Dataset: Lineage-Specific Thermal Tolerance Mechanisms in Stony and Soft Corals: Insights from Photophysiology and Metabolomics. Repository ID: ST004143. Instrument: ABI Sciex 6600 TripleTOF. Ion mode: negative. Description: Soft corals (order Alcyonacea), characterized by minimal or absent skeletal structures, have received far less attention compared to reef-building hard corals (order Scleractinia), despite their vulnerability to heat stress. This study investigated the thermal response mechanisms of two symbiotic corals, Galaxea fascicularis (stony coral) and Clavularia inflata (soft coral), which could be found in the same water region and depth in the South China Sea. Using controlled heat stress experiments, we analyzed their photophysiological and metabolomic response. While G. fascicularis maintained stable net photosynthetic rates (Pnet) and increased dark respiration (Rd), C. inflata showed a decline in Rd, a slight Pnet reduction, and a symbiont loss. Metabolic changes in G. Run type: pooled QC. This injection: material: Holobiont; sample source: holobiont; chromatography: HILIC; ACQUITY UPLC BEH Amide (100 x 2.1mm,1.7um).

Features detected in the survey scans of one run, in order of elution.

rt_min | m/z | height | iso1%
2.69 | 549.453 | 7.8e5 | -
2.69 | 177.031 | 6.8e5 | -
2.69 | 260.078 | 6.7e5 | -
2.69 | 188.047 | 6.2e5 | -
2.71 | 707.307 | 9.8e6 | 37
2.71 | 134.047 | 7.7e6 | -
2.71 | 975.563 | 4.8e6 | 58
2.71 | 366.131 | 2.3e6 | -
2.71 | 657.140 | 1.9e6 | -
2.71 | 1009.526 | 1.7e6 | 64
2.71 | 830.584 | 1.7e6 | 42
2.71 | 297.013 | 1.4e6 | -
2.71 | 98.976 | 1.1e6 | -
2.71 | 525.193 | 8.1e5 | -
2.71 | 71.685 | 7.8e5 | -
2.71 | 158.036 | 6.8e5 | -
2.72 | 945.531 | 1.4e7 | 43
2.72 | 943.518 | 1.3e7 | 60
2.72 | 947.548 | 1.1e7 | 49
2.72 | 481.258 | 1.1e7 | 27
2.72 | 949.562 | 9.0e6 | 45
2.72 | 953.590 | 5.3e6 | 44
2.72 | 553.269 | 5.1e6 | -
2.72 | 483.274 | 2.9e6 | -
2.72 | 108.902 | 2.4e6 | -
2.72 | 71.463 | 2.0e6 | -
2.72 | 153.869 | 1.9e6 | -
2.72 | 439.138 | 1.7e6 | -
2.72 | 541.269 | 1.6e6 | -
2.72 | 249.028 | 1.4e6 | -
2.72 | 710.307 | 1.2e6 | -
2.72 | 71.574 | 1.0e6 | -
2.73 | 951.579 | 7.4e6 | 52
2.73 | 627.285 | 5.4e6 | -
2.73 | 96.922 | 4.2e6 | -
2.73 | 941.503 | 3.9e6 | 53
2.73 | 497.325 | 2.2e6 | 48
2.73 | 1008.517 | 9.7e5 | -
2.73 | 126.987 | 9.0e5 | -
2.73 | 287.223 | 8.0e5 | -
2.73 | 202.828 | 7.4e5 | -
2.74 | 925.564 | 3.8e6 | 45
2.74 | 923.549 | 3.5e6 | 49
2.74 | 155.911 | 3.0e6 | -
2.74 | 157.908 | 2.3e6 | -
2.74 | 919.520 | 1.2e6 | 59
2.74 | 204.825 | 1.1e6 | -
2.74 | 568.223 | 8.9e5 | -
2.74 | 188.057 | 7.7e5 | -
2.74 | 984.516 | 7.5e5 | -
2.74 | 172.021 | 6.8e5 | -
2.75 | 921.535 | 3.4e6 | 45
2.75 | 483.310 | 1.4e6 | -
2.75 | 150.861 | 1.0e6 | -
2.75 | 329.234 | 9.6e5 | -
2.75 | 300.066 | 9.5e5 | -
2.75 | 159.905 | 6.9e5 | -
2.76 | 246.021 | 9.0e6 | 8
2.76 | 170.024 | 2.0e6 | -
2.76 | 1023.509 | 1.8e6 | 76
2.76 | 110.899 | 1.7e6 | -
2.76 | 265.058 | 1.0e6 | -
2.76 | 323.089 | 8.1e5 | -
2.77 | 401.157 | 2.8e6 | -
2.77 | 1025.523 | 2.4e6 | 62
2.77 | 355.115 | 1.7e6 | -
2.77 | 899.550 | 1.1e6 | -
2.77 | 471.921 | 6.5e5 | -
2.77 | 205.037 | 6.4e5 | -
2.78 | 505.300 | 3.4e6 | 33
2.78 | 469.294 | 2.5e6 | -
2.78 | 335.223 | 1.2e6 | -
2.79 | 581.301 | 8.3e6 | 31
2.79 | 316.068 | 1.6e6 | -
2.79 | 327.218 | 1.2e6 | -
2.79 | 981.499 | 6.5e5 | 72
2.80 | 363.983 | 2.0e6 | -
2.80 | 191.046 | 2.0e6 | -
2.80 | 466.149 | 1.7e6 | -
2.80 | 298.057 | 1.4e6 | -
2.80 | 182.938 | 1.1e6 | -
2.80 | 133.004 | 1.1e6 | -
2.80 | 306.037 | 1.1e6 | -
2.80 | 365.980 | 9.4e5 | -
2.80 | 278.092 | 6.6e5 | -
2.81 | 243.062 | 1.1e7 | -
2.81 | 417.152 | 5.6e6 | 18
2.81 | 371.110 | 2.7e6 | -
2.81 | 511.075 | 1.6e6 | -
2.81 | 999.507 | 1.3e6 | 75
2.81 | 257.078 | 1.2e6 | -
2.81 | 513.072 | 9.8e5 | -
2.81 | 997.491 | 9.2e5 | -
2.83 | 148.864 | 6.7e6 | -
2.83 | 636.303 | 2.7e6 | -
2.83 | 613.240 | 1.9e6 | -
2.83 | 577.269 | 1.9e6 | -
2.83 | 615.230 | 1.4e6 | -
2.83 | 499.657 | 8.4e5 | -
2.83 | 783.008 | 7.3e5 | -
